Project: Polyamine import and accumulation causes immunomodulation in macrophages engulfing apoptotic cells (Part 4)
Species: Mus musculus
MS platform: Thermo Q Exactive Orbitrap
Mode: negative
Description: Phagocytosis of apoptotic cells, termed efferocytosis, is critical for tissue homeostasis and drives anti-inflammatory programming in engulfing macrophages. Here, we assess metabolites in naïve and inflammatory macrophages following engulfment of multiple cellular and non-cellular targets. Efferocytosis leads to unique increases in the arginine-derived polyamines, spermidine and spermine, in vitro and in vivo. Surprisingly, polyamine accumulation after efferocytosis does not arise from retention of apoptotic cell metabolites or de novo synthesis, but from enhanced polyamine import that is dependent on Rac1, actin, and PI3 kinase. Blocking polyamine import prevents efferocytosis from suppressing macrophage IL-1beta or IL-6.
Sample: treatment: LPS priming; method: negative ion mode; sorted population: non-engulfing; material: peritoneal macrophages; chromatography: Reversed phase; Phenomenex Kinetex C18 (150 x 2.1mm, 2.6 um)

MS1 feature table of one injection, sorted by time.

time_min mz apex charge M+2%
2.43 137.071 1.9e4 - -
2.43 190.061 1.7e4 - -
2.43 256.095 1.6e4 - -
2.43 417.340 1.5e4 - -
2.43 147.055 1.5e4 - -
2.43 291.111 1.4e4 - -
2.43 239.068 1.4e4 - -
2.43 257.079 1.2e4 - -
2.43 253.095 1.1e4 - -
2.43 267.100 1.0e4 - -
2.44 187.097 3.1e4 - -
2.44 180.077 2.4e4 - -
2.44 214.109 1.8e4 - -
2.44 119.945 1.3e4 - -
2.44 140.024 1.1e4 - -
2.44 185.070 1.1e4 - -
2.44 240.088 1.1e4 - -
2.44 106.009 1.9e4 - -
2.44 197.082 1.6e4 - -
2.44 137.082 1.5e4 - -
2.44 182.056 1.4e4 - -
2.44 70.011 1.2e4 - -
2.44 201.041 1.1e4 - -
2.44 244.095 9.7e3 - -
2.45 277.217 9.2e4 - -
2.45 254.115 1.9e4 - -
2.45 114.008 1.7e4 - -
2.45 246.099 1.3e4 - -
2.45 183.030 1.2e4 - -
2.45 213.052 1.1e4 - -
2.45 122.023 1.0e4 - -
2.46 193.036 1.1e4 - -
2.46 171.101 2.9e4 - -
2.46 105.032 1.5e4 - -
2.46 102.001 1.3e4 - -
2.46 154.040 8.9e3 - -
2.48 151.069 1.2e4 - -
2.48 67.000 1.0e4 - -
2.48 245.079 9.5e3 - -
2.49 371.120 3.2e4 - -
2.49 155.045 1.6e4 - -
2.49 91.002 1.3e4 - -
2.49 68.994 1.2e4 - -
2.49 150.041 1.0e4 - -
2.50 534.408 2.1e4 - -
2.50 179.093 1.5e4 - -
2.50 85.028 1.3e4 - -
2.50 195.067 1.2e4 - -
2.50 201.097 8.8e3 - -
2.50 71.012 9.8e3 - -
2.50 153.991 9.3e3 - -
2.50 171.076 9.0e3 - -
2.51 175.098 2.0e4 - -
2.51 124.039 1.5e4 - -
2.51 85.998 1.5e4 - -
2.51 255.232 1.1e4 - -
2.51 206.075 1.1e4 - -
2.51 133.003 1.0e4 - -
2.51 170.071 1.0e4 - -
2.52 253.120 1.4e4 - -
2.52 118.014 1.0e4 - -
2.52 106.043 1.4e5 - -
2.52 788.543 1.2e4 - -
2.52 147.074 1.0e4 - -
2.53 226.109 1.4e4 - -
2.54 108.046 2.5e4 - -
2.54 377.290 1.5e4 - -
2.54 139.069 1.2e4 - -
2.54 269.115 9.6e3 - -
2.55 219.088 1.8e4 - -
2.55 152.082 1.6e4 - -
2.55 224.068 1.3e4 - -
2.55 99.007 1.3e4 - -
2.55 303.232 1.2e5 1 -
2.55 116.931 3.0e4 - -
2.55 114.008 1.6e4 - -
2.55 87.044 1.3e4 - -
2.55 106.050 1.3e4 - -
2.55 222.078 1.1e4 - -
2.55 168.030 1.0e4 - -
2.55 213.052 1.0e4 - -
2.56 70.011 1.1e4 - -
2.56 136.033 9.7e3 - -
2.57 162.049 1.1e4 - -
2.57 329.248 4.2e4 - -
2.57 99.007 1.5e4 - -
2.59 174.049 1.2e4 - -
2.59 194.056 8.9e3 - -
2.59 377.300 9.1e3 - -
2.60 311.295 2.7e4 - -
2.60 202.109 1.5e4 - -
2.60 201.096 9.7e3 - -
2.60 203.104 8.9e3 - -
2.61 156.065 1.2e4 - -
2.61 500.277 1.4e4 - -
2.61 98.043 1.3e4 - -
2.61 167.020 1.1e4 - -
2.61 157.122 1.0e4 - -
2.61 214.084 1.0e4 - -
2.61 193.036 9.3e3 - -
2.62 253.217 1.2e5 1 -
2.62 92.012 1.7e4 - -
2.62 96.044 1.5e4 - -
2.62 192.088 1.5e4 - -
2.62 183.030 1.2e4 - -
2.63 198.041 1.5e4 - -
2.63 239.077 1.1e4 - -
2.63 239.068 1.1e4 - -
2.63 140.024 1.1e4 - -
2.63 71.012 9.9e3 - -
2.63 205.965 1.0e4 - -
2.64 139.061 2.4e4 - -
2.64 213.052 1.2e4 - -
2.64 208.062 1.1e4 - -
2.65 249.089 9.9e3 - -
2.65 116.924 4.3e4 - -
2.65 609.527 3.3e4 1 -
2.65 218.104 2.2e4 - -
2.65 174.085 1.8e4 - -
2.65 91.002 1.6e4 - -
2.65 114.008 1.5e4 - -
2.65 185.070 1.2e4 - -
2.65 70.011 1.1e4 - -
2.65 153.991 1.1e4 - -
2.65 207.051 9.6e3 - -
2.66 108.046 2.4e4 - -
2.66 203.068 1.8e4 - -
2.66 131.060 1.8e4 - -
2.66 207.088 1.3e4 - -
2.66 170.071 1.2e4 - -
2.66 267.111 1.0e4 - -
2.66 123.006 9.3e3 - -
2.67 417.340 1.2e4 - -
2.67 150.041 1.1e4 - -
2.67 280.131 1.0e4 - -
2.67 209.057 1.4e4 - -
2.67 151.069 1.3e4 - -
2.67 182.949 1.1e4 - -
2.67 185.065 9.6e3 - -
2.68 283.264 1.1e4 - -
2.69 140.034 1.2e4 - -
2.69 125.045 1.0e4 - -
2.70 91.012 1.2e4 - -
2.70 102.001 1.0e4 - -
2.70 788.542 9.9e3 - -
2.71 139.069 1.1e4 - -
2.71 68.994 9.6e3 - -
2.71 174.049 9.9e3 - -
2.72 116.923 3.5e4 - -
2.72 248.973 3.0e4 - -
2.72 246.099 1.3e4 - -
2.72 162.049 1.0e4 - -
2.72 87.044 1.0e4 - -
2.72 305.248 6.1e4 - -
2.72 116.923 3.3e4 - -
2.72 116.931 3.1e4 - -
2.72 203.093 2.3e4 - -
2.72 111.038 1.8e4 - -
2.72 389.289 1.8e4 - -
2.72 132.899 1.6e4 - -
2.72 140.985 1.2e4 - -
2.72 305.127 1.1e4 - -
2.72 162.085 1.0e4 - -
2.72 213.052 9.1e3 - -
2.73 241.217 1.3e5 1 -
2.73 108.046 2.6e4 - -
2.73 67.000 1.1e4 - -
2.73 160.934 1.0e4 - -
2.74 114.008 1.8e4 - -
2.74 122.023 1.1e4 - -
2.76 193.036 1.2e4 - -
2.76 213.077 9.9e3 - -
2.77 107.060 1.1e4 - -
2.77 267.233 2.8e4 - -
2.77 114.007 1.5e4 - -
2.78 169.061 1.3e4 - -
2.78 116.971 1.1e4 - -
2.78 133.027 9.7e3 - -
2.79 83.026 2.7e4 - -
2.79 108.046 2.1e4 - -
2.79 220.083 1.7e4 - -
2.79 270.110 1.5e4 - -
2.79 240.088 1.0e4 - -
2.79 102.001 9.1e3 - -
2.79 212.068 1.5e4 - -
2.79 130.049 1.4e4 - -
2.79 249.089 1.2e4 - -
2.79 167.035 1.0e4 - -
2.80 257.115 1.8e4 - -
2.80 202.036 1.0e4 - -
2.80 239.077 1.1e4 - -
2.80 174.049 1.0e4 - -
2.80 154.040 1.0e4 - -
2.80 125.009 9.8e3 - -
2.81 265.147 1.8e4 - -
2.81 105.027 1.2e4 - -
2.81 137.890 1.0e4 - -
2.81 147.074 9.7e3 - -
2.82 331.264 5.7e4 - -
2.82 106.049 2.0e4 - -
2.82 179.020 1.0e4 - -
2.82 97.027 1.0e4 - -
2.82 242.115 1.0e4 - -
2.82 222.078 1.0e4 - -
2.82 108.046 2.4e4 - -
2.83 244.083 1.5e4 - -
2.84 206.075 1.1e4 - -
2.84 125.045 1.0e4 - -
2.84 122.046 8.2e3 - -
2.85 185.065 1.2e4 - -
2.85 276.100 1.0e4 - -
2.86 114.008 3.0e4 - -
2.86 164.009 1.2e4 - -
2.86 87.044 9.6e3 - -
2.86 124.039 1.4e4 - -
2.87 224.068 1.2e4 - -
2.88 194.056 1.1e4 - -
2.88 123.901 1.1e4 - -
2.88 91.002 1.1e4 - -
2.89 187.025 1.2e4 - -
2.89 102.955 1.2e4 - -
2.90 293.126 1.7e4 - -
2.90 192.088 1.3e4 - -
2.90 178.072 2.5e4 - -
2.90 174.886 1.7e4 - -
2.90 81.003 1.2e4 - -
2.91 195.067 1.5e4 - -
2.91 110.998 1.2e4 - -
2.92 183.041 1.6e4 - -
2.92 178.025 1.5e4 - -
2.92 159.041 1.2e4 - -
2.93 114.008 3.9e4 - -
2.93 286.215 3.0e4 - -
2.93 116.931 2.9e4 - -
2.93 366.267 2.7e4 - -
2.93 269.212 2.2e4 - -
2.93 417.340 2.0e4 - -
2.93 226.109 1.7e4 - -
2.93 99.007 1.4e4 - -
2.93 151.069 1.2e4 - -
2.93 511.472 1.7e5 1 -
2.93 301.238 9.6e4 - -
2.93 374.281 2.6e4 - -
2.93 168.040 2.2e4 - -
2.93 533.454 2.0e4 - -
2.93 287.223 1.9e4 - -
2.93 124.003 1.3e4 - -
2.94 351.220 8.7e4 1 -
2.94 367.261 4.1e4 - -
2.94 509.361 1.8e4 - -
2.94 337.236 1.8e4 - -
2.94 162.049 1.7e4 - -
2.94 69.016 1.7e4 - -
2.94 122.047 1.4e4 - -
2.94 133.022 1.3e4 - -
2.94 137.082 1.2e4 - -
2.95 197.046 1.2e4 - -
2.95 71.012 1.1e4 - -
2.95 148.025 1.3e4 - -
2.96 108.046 2.8e4 - -
2.96 122.023 1.8e4 - -
2.96 106.048 1.5e4 - -
2.96 154.040 1.5e4 - -
2.96 214.084 1.2e4 - -
2.96 248.973 1.7e4 - -
2.96 362.285 1.3e4 - -
2.96 68.994 1.3e4 - -
2.96 98.043 1.1e4 - -
2.97 106.009 2.0e4 - -
2.97 377.236 1.6e4 - -
2.97 130.049 1.4e4 - -
2.97 225.052 1.4e4 - -
2.97 110.998 1.3e4 - -
2.97 93.021 1.1e4 - -
2.98 611.543 3.5e4 - -
2.98 114.029 1.3e4 - -
3.00 114.008 3.9e4 - -
3.00 165.004 1.2e4 - -
3.00 257.079 1.2e4 - -
3.00 109.050 1.1e4 - -
3.02 193.036 1.5e4 - -
3.02 126.066 1.4e4 - -
3.02 116.932 2.7e4 - -
3.02 82.003 1.3e4 - -
3.02 148.038 1.3e4 - -
3.03 114.008 4.1e4 - -
3.03 265.147 1.9e4 - -
3.03 176.065 1.3e4 - -
3.03 219.088 1.2e4 - -
3.03 248.973 2.2e4 - -
3.03 85.028 1.6e4 - -
3.03 208.062 1.4e4 - -
3.03 155.045 1.3e4 - -
3.03 159.041 1.3e4 - -
3.03 179.020 1.3e4 - -
3.03 176.082 1.3e4 - -
3.04 106.028 2.0e4 - -
3.05 154.040 1.3e4 - -
3.05 174.049 1.2e4 - -
3.05 165.985 1.5e4 - -
3.05 201.052 1.4e4 - -
3.05 171.041 1.3e4 - -
3.05 170.010 1.3e4 - -
3.06 106.052 2.0e4 - -
3.06 140.938 1.5e4 - -
3.06 253.120 1.1e4 - -
3.07 105.027 1.3e4 - -
3.07 114.029 1.1e4 - -
3.08 106.036 1.6e5 - -
3.08 150.041 1.4e4 - -
3.08 134.046 3.3e4 - -
3.08 116.931 3.2e4 - -
3.08 127.000 2.9e4 - -
3.08 276.100 1.6e4 - -
3.08 162.049 1.4e4 - -
3.08 185.065 1.3e4 - -
3.08 195.051 1.1e4 - -
3.09 269.248 4.6e4 - -
3.09 116.923 3.9e4 - -
3.09 116.923 3.4e4 - -
3.09 119.946 1.5e4 - -
3.09 265.095 1.4e4 - -
3.09 267.111 1.4e4 - -
3.09 214.084 1.2e4 - -
3.09 124.058 1.1e4 - -
3.10 159.999 1.2e4 - -
3.10 123.901 1.6e4 - -
3.11 178.025 1.7e4 - -
3.11 197.046 1.6e4 - -
3.11 109.058 1.4e4 - -
3.12 253.095 2.0e4 - -
3.12 142.025 2.5e4 - -
3.12 68.994 2.0e4 - -
3.12 97.027 1.7e4 - -
3.12 122.047 1.4e4 - -
3.12 146.010 1.4e4 - -
3.12 225.052 1.2e4 - -
3.13 148.038 1.5e4 - -
3.14 239.077 1.1e4 - -
3.15 195.067 1.5e4 - -
3.15 194.046 1.3e4 - -
3.15 417.322 2.1e4 - -
3.15 214.109 2.0e4 - -
3.15 519.390 1.4e4 - -
3.15 140.001 1.3e4 - -
3.16 116.931 3.2e4 - -
3.16 534.408 1.9e4 - -
3.16 362.285 1.8e4 - -
3.16 109.050 1.6e4 - -
3.16 171.041 1.6e4 - -
3.16 249.089 1.5e4 - -
3.16 122.023 1.3e4 - -
3.17 269.248 8.9e4 1 -
3.17 67.000 1.7e4 - -
3.17 190.061 1.2e4 - -
3.18 130.049 1.7e4 - -
3.18 116.971 1.7e4 - -
3.18 160.038 1.6e4 - -
3.18 222.078 1.4e4 - -
3.18 191.020 1.4e4 - -
3.18 120.008 1.3e4 - -
3.19 217.084 2.4e4 - -
3.19 147.042 1.6e4 - -
3.19 276.100 1.5e4 - -
3.19 212.068 2.4e4 - -
3.19 192.052 2.0e4 - -
3.19 205.965 1.9e4 - -
3.19 167.056 1.8e4 - -
3.19 185.065 1.6e4 - -
3.19 96.027 1.5e4 - -
3.19 122.030 1.4e4 - -
3.21 96.044 1.7e4 - -
3.21 270.110 1.6e4 - -
3.22 173.057 4.6e4 - -
3.22 146.046 1.5e5 - -
3.22 173.065 5.0e4 - -
3.22 264.100 3.6e4 - -
3.22 215.104 2.6e4 - -
3.22 178.025 2.3e4 - -
3.22 111.038 1.6e4 - -
3.22 249.089 1.4e4 - -
3.23 187.073 9.1e4 - -
3.23 176.057 6.5e4 - -
3.23 131.008 2.6e4 - -
3.23 162.053 2.5e4 - -
3.23 182.949 1.8e4 - -
3.23 195.066 1.6e4 - -
3.23 122.046 1.5e4 - -
3.23 245.078 1.4e4 - -
3.23 217.072 1.4e4 - -
3.23 180.030 1.1e4 - -
3.24 231.099 2.2e4 - -
3.24 224.068 1.6e4 - -
3.25 89.994 2.4e4 - -
3.25 153.040 2.2e4 - -
3.25 159.041 1.9e4 - -
3.25 99.007 1.8e4 - -
3.25 141.016 6.4e4 - -
3.25 243.099 3.7e4 - -
3.25 214.084 1.8e4 - -
